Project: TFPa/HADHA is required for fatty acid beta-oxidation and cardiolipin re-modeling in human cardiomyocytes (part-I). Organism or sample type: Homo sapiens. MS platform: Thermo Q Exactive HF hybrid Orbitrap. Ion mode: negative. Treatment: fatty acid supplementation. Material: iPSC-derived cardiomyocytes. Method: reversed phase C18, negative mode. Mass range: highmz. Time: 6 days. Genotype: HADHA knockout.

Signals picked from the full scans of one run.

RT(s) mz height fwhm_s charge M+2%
738 1581.1353 2.5e4 5 - -
738 1727.3557 2.5e4 6 - -
738 1298.0075 2.5e4 7 - -
738 1588.2773 2.5e4 7 - -
738 1468.0743 2.5e4 14 - -
738 1503.1408 2.4e4 7 - -
738 1642.3582 2.4e4 3 1 -
738 1548.2203 2.4e4 10 1 -
738 1439.1238 2.4e4 15 1 -
738 1720.3621 2.3e4 18 1 107
738 1562.2021 2.3e4 21 - -
738 1424.1183 2.2e4 12 1 89
738 1506.1800 2.2e4 9 1 -
738 1382.0034 2.2e4 16 - -
738 1485.0993 2.2e4 7 - -
738 1380.4225 2.2e4 6 1 59
738 1279.3458 2.1e4 6 - -
738 1299.2992 2.1e4 7 1 -
738 1352.1282 2.1e4 6 - -
738 1257.2506 2.1e4 5 - -
738 1505.1973 2.0e4 4 - -
738 1378.4319 2.0e4 5 - -
738 1834.4443 2.0e4 15 1 -
738 1448.1195 2.0e4 8 1 -
738 1983.6571 1.9e4 5 - -
738 1351.4042 1.9e4 3 - -
738 1701.3339 1.8e4 16 - -
738 1423.4669 1.8e4 5 - -
738 1228.2206 1.8e4 8 - -
738 1294.3632 1.7e4 2 1 -
738 1757.4452 1.7e4 16 - -
738 1352.9949 1.7e4 6 - -
738 1364.4152 1.7e4 4 1 -
738 1270.2668 2.0e4 6 - -
738 1463.1610 1.9e4 8 - -
738 1548.2079 2.0e4 3 - -
739 1209.2635 2.3e4 6 - -
739 1423.0506 1.8e4 8 - -
739 1512.3487 5.7e4 2 1 -
739 1306.3724 4.1e4 4 - -
739 1353.1282 2.4e4 6 - -
739 1338.0522 2.2e4 4 1 -
739 1535.2957 2.1e4 11 - -
739 1379.4344 2.0e4 4 - -
739 1271.2657 2.0e4 6 1 -
739 1744.3694 1.9e4 15 - -
739 1486.0962 1.9e4 7 - -
739 1312.3175 1.9e4 8 - -
739 1254.2616 1.8e4 6 1 -
739 1344.3477 1.7e4 8 1 -
740 1308.3878 4.2e4 8 1 -
740 1546.1982 2.0e4 1 - -
740 1320.3905 2.0e4 9 1 -
740 1294.3725 2.8e4 6 - -
740 1208.2624 2.4e4 6 - -
740 1422.4721 1.9e4 7 - -
740 1258.2524 1.8e4 4 - -
740 1241.2531 2.0e4 5 - -
740 1323.4112 3.2e4 5 1 -
740 1298.2964 2.4e4 7 - -
740 1349.4232 3.0e4 5 - -
740 1420.4793 1.8e4 5 1 -
740 1322.4068 3.7e4 6 - -
741 1564.4070 2.0e4 2 - -
741 1576.4178 6.1e4 2 1 72
741 1562.4011 2.6e4 2 - -
742 1350.4354 3.5e4 5 1 -
742 1563.4036 3.5e4 2 - -
742 1348.4211 3.0e4 5 - -
742 1250.3079 2.0e4 8 1 -
742 1313.3161 2.0e4 6 1 -
742 1328.3324 1.9e4 9 - -
742 1671.8191 5.8e4 7 1 -
742 1336.4198 2.3e4 7 1 36
742 1982.6656 2.1e4 20 - -
742 1866.5696 2.1e4 12 - -
742 1546.1971 2.0e4 3 - -
742 1297.3137 1.8e4 7 - -
742 1228.2509 5.2e4 4 - -
742 1869.5724 1.7e4 9 - -
742 1685.8344 6.0e4 8 - -
742 1624.3435 4.9e4 22 - -
742 1327.3293 2.0e4 7 - -
742 1658.8078 2.0e4 7 - -
742 1286.2864 1.9e4 6 - -
742 1462.5234 1.8e4 4 - -
742 1354.3586 1.7e4 4 1 -
742 1229.2520 5.1e4 5 - -
742 1242.2666 4.5e4 5 - -
742 1364.4538 3.6e4 5 1 -
742 1390.4679 3.0e4 3 1 -
742 1214.2364 2.6e4 5 1 -
743 1670.8156 5.0e4 7 - -
743 1545.2471 4.8e4 25 - -
743 1686.8385 4.4e4 7 - -
743 1556.3096 4.3e4 22 - -
743 1627.3478 4.1e4 15 - -
743 1206.2095 3.6e4 4 1 29
743 1220.2248 3.1e4 4 1 -
743 1563.2048 3.0e4 19 - -
